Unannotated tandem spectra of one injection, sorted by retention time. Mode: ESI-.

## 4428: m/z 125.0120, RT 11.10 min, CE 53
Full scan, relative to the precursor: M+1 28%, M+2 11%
strong (>30%): 79.9577 80.9572 125.0130
medium (5-30%): 80.9617
weak (<5%): 110.1467

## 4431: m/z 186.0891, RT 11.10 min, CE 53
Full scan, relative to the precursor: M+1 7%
strong (>30%): 57.0456 97.0419 150.1601 168.0797 179.0221

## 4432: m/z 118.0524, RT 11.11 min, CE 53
strong (>30%): 50.5395 72.0092 74.0250 80.3619 86.7599 118.0530
medium (5-30%): 57.3852

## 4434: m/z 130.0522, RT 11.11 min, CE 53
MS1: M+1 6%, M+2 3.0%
strong (>30%): 128.0368 130.0524
medium (5-30%): 54.2669 54.2764 64.1952 65.2931 71.0141 77.1779 97.5049 107.7997

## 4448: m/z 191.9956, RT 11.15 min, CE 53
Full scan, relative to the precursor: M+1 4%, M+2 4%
strong (>30%): 79.9578 124.0087
medium (5-30%): 91.9761
weak (<5%): 84.9040 93.0586

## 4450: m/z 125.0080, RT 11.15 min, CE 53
strong (>30%): 79.9578 80.9573
weak (<5%): 80.9620

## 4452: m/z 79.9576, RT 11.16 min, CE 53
strong (>30%): 79.9577

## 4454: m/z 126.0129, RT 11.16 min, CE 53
strong (>30%): 81.9536
medium (5-30%): 81.9612 126.0131

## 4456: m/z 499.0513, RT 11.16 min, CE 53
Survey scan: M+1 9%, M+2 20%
strong (>30%): 79.9577 91.9749 124.0087
medium (5-30%): 59.0651 127.1012 208.8135 249.0216 389.9163

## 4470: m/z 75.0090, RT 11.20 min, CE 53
strong (>30%): 75.0090
medium (5-30%): 68.2064 70.5649
weak (<5%): 52.6427

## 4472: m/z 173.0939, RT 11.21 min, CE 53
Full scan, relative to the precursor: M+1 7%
strong (>30%): 173.0940
medium (5-30%): 127.0890 129.1049 131.0840 154.9488 159.1541

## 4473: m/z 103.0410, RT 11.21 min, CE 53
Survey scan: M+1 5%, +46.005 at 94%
strong (>30%): 57.0345 59.0137 73.0297 103.0413
medium (5-30%): 73.9567

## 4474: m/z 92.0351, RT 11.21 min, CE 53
strong (>30%): 92.0351
medium (5-30%): 68.0692 79.0076

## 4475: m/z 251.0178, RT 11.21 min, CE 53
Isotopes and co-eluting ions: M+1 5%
strong (>30%): 79.9577 81.9535 124.0085 126.0047

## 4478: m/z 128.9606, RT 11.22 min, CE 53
strong (>30%): 62.2208 62.4700 64.0488 64.7101 70.3548 72.1354 107.2388 109.8249

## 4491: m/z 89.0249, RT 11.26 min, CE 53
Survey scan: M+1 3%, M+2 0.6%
strong (>30%): 89.0251
weak (<5%): 71.0140 87.0094

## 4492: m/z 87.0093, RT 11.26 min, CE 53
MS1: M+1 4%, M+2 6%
strong (>30%): 87.0093
medium (5-30%): 52.1107 54.3198 68.7523 75.3236

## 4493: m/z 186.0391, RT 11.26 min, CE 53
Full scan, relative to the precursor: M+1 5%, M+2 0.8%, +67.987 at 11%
strong (>30%): 72.0092 74.0249 118.0524
weak (<5%): 186.0396

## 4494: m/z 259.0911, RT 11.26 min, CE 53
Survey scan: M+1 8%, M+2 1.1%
strong (>30%): 72.0092 74.0249 118.0524 259.0913

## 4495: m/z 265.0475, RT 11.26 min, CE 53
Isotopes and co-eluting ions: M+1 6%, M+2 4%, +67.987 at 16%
strong (>30%): 79.9577 124.0087
medium (5-30%): 265.0478
weak (<5%): 74.0250

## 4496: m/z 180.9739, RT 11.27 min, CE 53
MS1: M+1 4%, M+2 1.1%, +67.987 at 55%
strong (>30%): 53.8525 58.4004 69.9193 71.2455 72.6066 112.9876 114.5585 136.7159 169.9245
medium (5-30%): 52.6602

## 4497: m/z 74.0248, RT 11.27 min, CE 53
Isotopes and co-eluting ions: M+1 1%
strong (>30%): 74.0249
weak (<5%): 70.6645 71.7705

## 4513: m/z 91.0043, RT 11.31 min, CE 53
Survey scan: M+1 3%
strong (>30%): 56.0664 68.9657 68.9955 70.9788 74.8732 82.0678 82.1104 84.9574 85.9372 86.0156

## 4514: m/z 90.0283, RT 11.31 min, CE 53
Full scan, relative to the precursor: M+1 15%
strong (>30%): 90.0284
medium (5-30%): 75.1454 85.3139
weak (<5%): 50.2254 61.3418 66.6582 66.6618 75.7931 79.8621 81.9627

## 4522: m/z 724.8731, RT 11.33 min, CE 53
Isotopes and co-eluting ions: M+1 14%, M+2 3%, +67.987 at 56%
strong (>30%): 112.9872
medium (5-30%): 316.9479 452.9232 520.9099 588.8982
weak (<5%): 84.9911 180.9728 384.9369

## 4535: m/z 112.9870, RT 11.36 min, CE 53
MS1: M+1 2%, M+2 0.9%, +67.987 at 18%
strong (>30%): 84.9911 91.9746
medium (5-30%): 71.5131 72.8519 81.2861 89.2655 98.0129

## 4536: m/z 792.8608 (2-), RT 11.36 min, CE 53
strong (>30%): 112.9871 520.9106 588.8976 656.8861
medium (5-30%): 180.9739 248.9604 384.9346 452.9215 724.8724 792.8596

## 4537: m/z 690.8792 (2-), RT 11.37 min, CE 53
strong (>30%): 112.9870
medium (5-30%): 248.9609 316.9481 452.9235 520.9100 588.8981 656.8914 724.8737 792.8623 860.8496

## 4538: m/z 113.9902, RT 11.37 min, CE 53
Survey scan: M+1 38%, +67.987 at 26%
strong (>30%): 91.9757
medium (5-30%): 51.0732 53.1422 60.1828 109.3899

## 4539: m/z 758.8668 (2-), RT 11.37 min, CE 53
strong (>30%): 112.9869
medium (5-30%): 180.9739 248.9605 316.9481 452.9229 588.8993 656.8860 792.8608 860.8425 928.8321

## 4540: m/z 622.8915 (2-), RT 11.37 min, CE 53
strong (>30%): 91.9752 110.6326 112.9867 179.3836 235.8358 382.4389 641.3954 858.1345 947.2590 1151.9280

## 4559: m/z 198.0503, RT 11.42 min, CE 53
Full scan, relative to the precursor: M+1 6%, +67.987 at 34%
strong (>30%): 88.0410
medium (5-30%): 130.0635
weak (<5%): 112.0531

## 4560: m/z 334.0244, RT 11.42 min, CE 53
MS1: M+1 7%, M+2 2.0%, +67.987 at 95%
strong (>30%): 88.0410
medium (5-30%): 112.9870 130.0633 198.0502
weak (<5%): 91.0932 112.0535 112.9805 156.0288 266.0394 294.2212

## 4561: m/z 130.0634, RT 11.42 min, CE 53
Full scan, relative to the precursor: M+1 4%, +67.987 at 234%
strong (>30%): 88.0410
weak (<5%): 91.9727 91.9775

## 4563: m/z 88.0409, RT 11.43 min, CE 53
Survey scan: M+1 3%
strong (>30%): 88.0410
weak (<5%): 50.5473 50.9618 58.6429

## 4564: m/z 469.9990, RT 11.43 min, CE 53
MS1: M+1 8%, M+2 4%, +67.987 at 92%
strong (>30%): 88.0411 112.9870
medium (5-30%): 130.0637 248.9608 334.0249 402.0126
weak (<5%): 156.0294 198.0511 206.2263 363.9595

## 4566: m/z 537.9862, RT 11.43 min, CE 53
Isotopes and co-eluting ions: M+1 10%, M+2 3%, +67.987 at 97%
strong (>30%): 88.0410 112.9870
medium (5-30%): 91.9733 130.0636 156.0289 248.9610 316.9482 402.0130 469.9984
weak (<5%): 180.9739

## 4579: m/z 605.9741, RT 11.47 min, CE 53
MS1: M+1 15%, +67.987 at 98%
strong (>30%): 88.0410 112.9872
medium (5-30%): 91.9726 130.0630 248.9594 273.9049 334.0266 384.9342 406.7179 470.0024

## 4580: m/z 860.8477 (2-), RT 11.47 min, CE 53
strong (>30%): 588.8979 656.8862 724.8745 792.8605
medium (5-30%): 180.9740 248.9603 384.9333 452.9229 520.9098 860.8489

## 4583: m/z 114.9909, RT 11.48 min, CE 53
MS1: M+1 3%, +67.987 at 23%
strong (>30%): 91.9770 93.8143
medium (5-30%): 52.3721 57.1410 58.7745 73.5453 79.6022 96.3132

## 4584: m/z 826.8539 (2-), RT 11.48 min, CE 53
strong (>30%): 180.9742 248.9608 384.9362 588.9019 792.8694 928.8292 996.8193 1064.8090 1132.7991 1200.7833

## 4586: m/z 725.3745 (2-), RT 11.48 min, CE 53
strong (>30%): 112.9872 588.8984
medium (5-30%): 180.9740 316.9480 384.9350 452.9229 520.9103 656.8860
weak (<5%): 248.9608

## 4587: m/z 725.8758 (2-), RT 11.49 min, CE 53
strong (>30%): 112.9871 589.9001
medium (5-30%): 113.9903 316.9481 452.9221 453.9265 520.9097 521.9119 588.9009 657.8891

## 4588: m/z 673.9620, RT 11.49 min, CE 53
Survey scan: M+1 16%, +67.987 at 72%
strong (>30%): 88.0410 91.9765 112.9870
medium (5-30%): 91.9712 130.0632 282.0448 316.9488 452.9213 491.8399 537.9921

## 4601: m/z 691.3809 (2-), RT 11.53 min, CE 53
strong (>30%): 112.9871
medium (5-30%): 180.9743 248.9612 316.9496 452.9236 520.9094 588.8981 656.8843 724.8713 792.8625

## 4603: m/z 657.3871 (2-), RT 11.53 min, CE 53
strong (>30%): 112.9871 520.9103
medium (5-30%): 384.9356 452.9234 588.8991
weak (<5%): 180.9738 248.9600 316.9472

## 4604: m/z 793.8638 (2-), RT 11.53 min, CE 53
strong (>30%): 112.9871 657.8878
medium (5-30%): 113.9897 180.9739 248.9608 384.9347 520.9100 521.9142 588.8994 589.9033

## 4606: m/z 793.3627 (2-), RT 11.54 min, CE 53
strong (>30%): 112.9871 520.9102 656.8861
medium (5-30%): 180.9738 248.9607 316.9477 384.9350 452.9236 588.8983 724.8734

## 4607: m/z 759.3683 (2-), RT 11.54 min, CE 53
strong (>30%): 112.9871
medium (5-30%): 180.9743 248.9603 316.9471 384.9371 588.9006 656.8910 792.8653 928.8383 996.8264

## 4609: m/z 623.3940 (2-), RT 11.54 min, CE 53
strong (>30%): 94.7251 114.5762 119.7287 243.5740 285.9885 362.4870 1022.3857 1132.8214

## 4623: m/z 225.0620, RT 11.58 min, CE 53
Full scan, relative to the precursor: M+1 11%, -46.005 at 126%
strong (>30%): 63.5143 88.7766 89.0252 91.9749 115.1385

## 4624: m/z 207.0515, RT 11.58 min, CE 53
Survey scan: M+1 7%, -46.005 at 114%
strong (>30%): 53.7148 54.9914 57.8280 91.9758 183.3599 189.2706 192.2990

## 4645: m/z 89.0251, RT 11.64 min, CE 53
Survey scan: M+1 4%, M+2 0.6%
strong (>30%): 89.0250
weak (<5%): 71.0138 87.0094

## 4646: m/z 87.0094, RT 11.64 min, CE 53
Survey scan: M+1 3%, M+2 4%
strong (>30%): 87.0093
medium (5-30%): 55.2479 64.0220 81.4505

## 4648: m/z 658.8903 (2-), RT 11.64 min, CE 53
strong (>30%): 112.9872
medium (5-30%): 114.9917 386.9394 429.4006 454.9286 520.9124 522.9146 537.9881 607.8018 1304.3652

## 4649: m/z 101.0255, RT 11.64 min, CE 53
strong (>30%): 59.0136 73.0297 91.9763 101.0252
medium (5-30%): 81.9745

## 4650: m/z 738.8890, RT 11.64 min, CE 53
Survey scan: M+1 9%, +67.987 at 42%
strong (>30%): 91.9750 112.9872
medium (5-30%): 59.0137 81.0173 217.7975 231.9647 541.4709

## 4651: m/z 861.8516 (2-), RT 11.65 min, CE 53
strong (>30%): 180.9737 248.9609 316.9483 588.8979 589.9007 657.8871 724.8727 725.8825 861.8522
medium (5-30%): 521.9131

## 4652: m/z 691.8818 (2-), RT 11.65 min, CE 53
strong (>30%): 112.9872
medium (5-30%): 104.5304 105.2854 111.3393 122.2823 133.4930 265.2747 380.3786 387.8351 840.4156

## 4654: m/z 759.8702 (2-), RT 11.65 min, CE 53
strong (>30%): 112.9872
medium (5-30%): 219.6831 248.9592 310.4528 520.9076 806.0106 861.8479 1200.3278 1383.3892 1435.3925

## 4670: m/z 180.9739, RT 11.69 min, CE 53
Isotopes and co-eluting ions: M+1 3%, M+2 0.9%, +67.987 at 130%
strong (>30%): 112.9872
medium (5-30%): 57.9696 65.9842 84.9913 91.9556 91.9738

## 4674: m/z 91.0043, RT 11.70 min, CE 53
strong (>30%): 70.5715 72.0053 72.3760 76.0932

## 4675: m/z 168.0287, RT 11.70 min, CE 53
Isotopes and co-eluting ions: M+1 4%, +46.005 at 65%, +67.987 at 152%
strong (>30%): 100.0413 168.0288
medium (5-30%): 140.0340
weak (<5%): 62.9072 85.9358 98.0260 111.0935

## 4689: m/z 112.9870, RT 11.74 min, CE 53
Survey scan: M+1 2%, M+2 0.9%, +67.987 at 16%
strong (>30%): 59.9207 84.9913 91.9721 91.9770

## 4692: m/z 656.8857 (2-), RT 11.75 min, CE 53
strong (>30%): 112.9871 520.9102
medium (5-30%): 248.9606 316.9473 384.9357 452.9230 588.8984
weak (<5%): 91.9740 180.9737 656.8852

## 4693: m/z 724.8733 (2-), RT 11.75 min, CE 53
strong (>30%): 112.9871 452.9232 588.8986
medium (5-30%): 180.9737 316.9470 520.9100 656.8857
weak (<5%): 248.9603 384.9347 724.8780

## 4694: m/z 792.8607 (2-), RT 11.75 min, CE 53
strong (>30%): 112.9872 520.9100 588.8986 656.8855
medium (5-30%): 180.9740 248.9606 384.9349 452.9223 724.8740 792.8607

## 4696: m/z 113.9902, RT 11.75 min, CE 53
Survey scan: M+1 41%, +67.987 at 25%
strong (>30%): 91.9758
medium (5-30%): 51.5530 66.6078 82.1154 83.8315 93.0606

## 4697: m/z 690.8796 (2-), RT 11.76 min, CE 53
strong (>30%): 112.9871
medium (5-30%): 166.8245 180.9738 248.9611 384.9418 496.5309 588.8986 656.8839 724.8763 996.8321

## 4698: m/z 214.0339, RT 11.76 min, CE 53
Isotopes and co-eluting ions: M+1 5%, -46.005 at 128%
strong (>30%): 102.0570 128.0366 146.0469 168.0290
medium (5-30%): 91.9731 100.0415 153.9994

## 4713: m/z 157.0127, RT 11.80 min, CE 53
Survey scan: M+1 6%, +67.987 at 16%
strong (>30%): 89.0250
weak (<5%): 91.9760 99.1229 115.0110 138.9133

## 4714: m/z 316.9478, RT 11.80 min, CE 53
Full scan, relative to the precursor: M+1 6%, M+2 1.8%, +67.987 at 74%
strong (>30%): 91.9727 112.9871 113.9904
medium (5-30%): 198.0833

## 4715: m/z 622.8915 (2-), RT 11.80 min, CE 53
strong (>30%): 94.0695 99.0995 104.9673 118.0145 183.3751 333.3329 366.6633 453.7649 465.6248

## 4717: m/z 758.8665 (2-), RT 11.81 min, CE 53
strong (>30%): 112.9870
medium (5-30%): 180.9742 248.9609 316.9485 384.9362 520.9125 588.8979 724.8762 792.8606 928.8400

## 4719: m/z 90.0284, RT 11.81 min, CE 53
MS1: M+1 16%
strong (>30%): 90.0284
weak (<5%): 61.7129 76.7899 85.3178

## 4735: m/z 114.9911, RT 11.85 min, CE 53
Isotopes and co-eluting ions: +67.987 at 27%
strong (>30%): 91.9732 91.9787
medium (5-30%): 55.6170 56.7729 57.7350 57.8602 59.7030 67.2531 101.4666 104.6530

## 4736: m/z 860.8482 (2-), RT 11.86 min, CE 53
strong (>30%): 588.9001 656.8875 724.8740
medium (5-30%): 180.9742 248.9613 452.9229 520.9113 792.8645 860.8522 1268.7751

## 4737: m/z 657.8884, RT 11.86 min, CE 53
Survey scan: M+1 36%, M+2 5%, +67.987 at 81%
strong (>30%): 112.9870
medium (5-30%): 61.1816 126.6876 360.2982 385.9382

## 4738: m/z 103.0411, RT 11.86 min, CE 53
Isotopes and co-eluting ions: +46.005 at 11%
strong (>30%): 50.9319 57.0344 59.0137 73.0297 103.0414
medium (5-30%): 69.9748

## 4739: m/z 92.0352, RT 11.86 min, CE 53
strong (>30%): 92.0353
medium (5-30%): 56.3935 64.1363

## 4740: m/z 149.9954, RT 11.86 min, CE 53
strong (>30%): 55.4827 56.4622 78.9515 82.7203 85.7888 125.7557 149.9948

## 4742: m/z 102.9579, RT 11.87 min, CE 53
strong (>30%): 57.0343 59.0137 73.0296
medium (5-30%): 52.0281

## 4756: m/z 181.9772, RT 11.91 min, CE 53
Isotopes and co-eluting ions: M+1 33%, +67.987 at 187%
strong (>30%): 51.7244 57.0555 72.3702 113.4240 168.1519

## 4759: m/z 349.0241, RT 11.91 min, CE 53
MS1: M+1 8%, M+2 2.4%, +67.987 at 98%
strong (>30%): 145.0633 213.0502
medium (5-30%): 74.0248 91.9728 91.9778 112.9869 119.0646 122.8910 127.0524 139.1433

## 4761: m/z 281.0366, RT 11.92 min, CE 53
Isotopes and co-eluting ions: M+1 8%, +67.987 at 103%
strong (>30%): 145.0631 213.0503
medium (5-30%): 65.0144 91.9720 91.9771 127.0523 128.0364

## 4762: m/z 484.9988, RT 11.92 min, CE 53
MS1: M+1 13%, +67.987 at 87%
strong (>30%): 145.0630
medium (5-30%): 91.9761 112.9871 127.0524 128.0370 167.0449 248.9608 305.8499 349.0231 417.0151

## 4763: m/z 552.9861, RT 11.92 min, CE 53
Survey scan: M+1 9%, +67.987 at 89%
strong (>30%): 112.9872 145.0632 167.0450 316.9481
medium (5-30%): 91.9721 91.9770 127.0530 203.8349 340.7707 417.0121

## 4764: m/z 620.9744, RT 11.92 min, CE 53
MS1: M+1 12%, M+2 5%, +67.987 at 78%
strong (>30%): 91.9774 112.9869 127.0528 145.0629 167.0448 384.9386 485.0001
medium (5-30%): 91.9715 235.0304 561.2286

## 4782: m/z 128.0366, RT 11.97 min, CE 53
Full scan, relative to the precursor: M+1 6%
strong (>30%): 128.0367
medium (5-30%): 91.9749
weak (<5%): 72.0194

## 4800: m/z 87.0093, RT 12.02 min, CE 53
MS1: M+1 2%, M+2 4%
strong (>30%): 87.0092
medium (5-30%): 53.2567 68.0711

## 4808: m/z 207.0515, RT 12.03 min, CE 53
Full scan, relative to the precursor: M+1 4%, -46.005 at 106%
strong (>30%): 59.9536 83.7813 84.7646 88.1631 91.9753 130.6618 196.3519

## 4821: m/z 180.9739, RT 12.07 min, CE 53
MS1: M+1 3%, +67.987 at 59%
strong (>30%): 70.8715 77.4088 86.5136 105.2844 155.5688

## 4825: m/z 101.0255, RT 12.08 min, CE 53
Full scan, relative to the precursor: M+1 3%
strong (>30%): 55.0186 59.0136 71.0142 73.0297 84.0460 101.0256
medium (5-30%): 91.9742

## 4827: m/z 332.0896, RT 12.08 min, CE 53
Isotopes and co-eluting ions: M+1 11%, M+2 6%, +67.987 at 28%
strong (>30%): 127.0526 145.0625 164.0399 332.0898
medium (5-30%): 51.9012 63.9620 91.9733 147.8316

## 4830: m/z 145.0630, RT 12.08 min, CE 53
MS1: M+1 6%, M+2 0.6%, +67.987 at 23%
strong (>30%): 52.7280 68.3524 80.2500 80.3944 87.2762 107.9381 108.7704 130.2094

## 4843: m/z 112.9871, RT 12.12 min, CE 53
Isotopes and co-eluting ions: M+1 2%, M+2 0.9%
strong (>30%): 64.9611 68.9958 84.9913 85.0302

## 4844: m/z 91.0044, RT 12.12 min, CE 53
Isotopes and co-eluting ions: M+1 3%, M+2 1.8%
strong (>30%): 51.9593 53.4797 54.1650 55.2277 67.3145 68.2712 79.6894

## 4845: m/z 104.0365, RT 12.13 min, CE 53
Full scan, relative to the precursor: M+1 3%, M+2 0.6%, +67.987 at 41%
strong (>30%): 72.0092 74.0249 104.0366

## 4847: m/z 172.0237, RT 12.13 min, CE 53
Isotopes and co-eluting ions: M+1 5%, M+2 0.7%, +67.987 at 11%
strong (>30%): 74.0250 104.0365
medium (5-30%): 72.0093
weak (<5%): 109.8885 172.0239

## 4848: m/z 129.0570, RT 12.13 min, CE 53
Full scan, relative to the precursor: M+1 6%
strong (>30%): 54.4189 57.5609 73.4650 74.1859 74.5879 79.2845 129.0571

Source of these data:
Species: Rattus norvegicus
MS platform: Thermo Q Exactive Orbitrap
Study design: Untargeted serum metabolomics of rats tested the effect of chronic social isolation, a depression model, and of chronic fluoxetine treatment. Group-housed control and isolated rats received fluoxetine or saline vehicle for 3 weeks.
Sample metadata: dose: 15 mg/kg/day; time: 3 weeks treatment; health: control (group housed); treatment: fluoxetine; material: serum
Study: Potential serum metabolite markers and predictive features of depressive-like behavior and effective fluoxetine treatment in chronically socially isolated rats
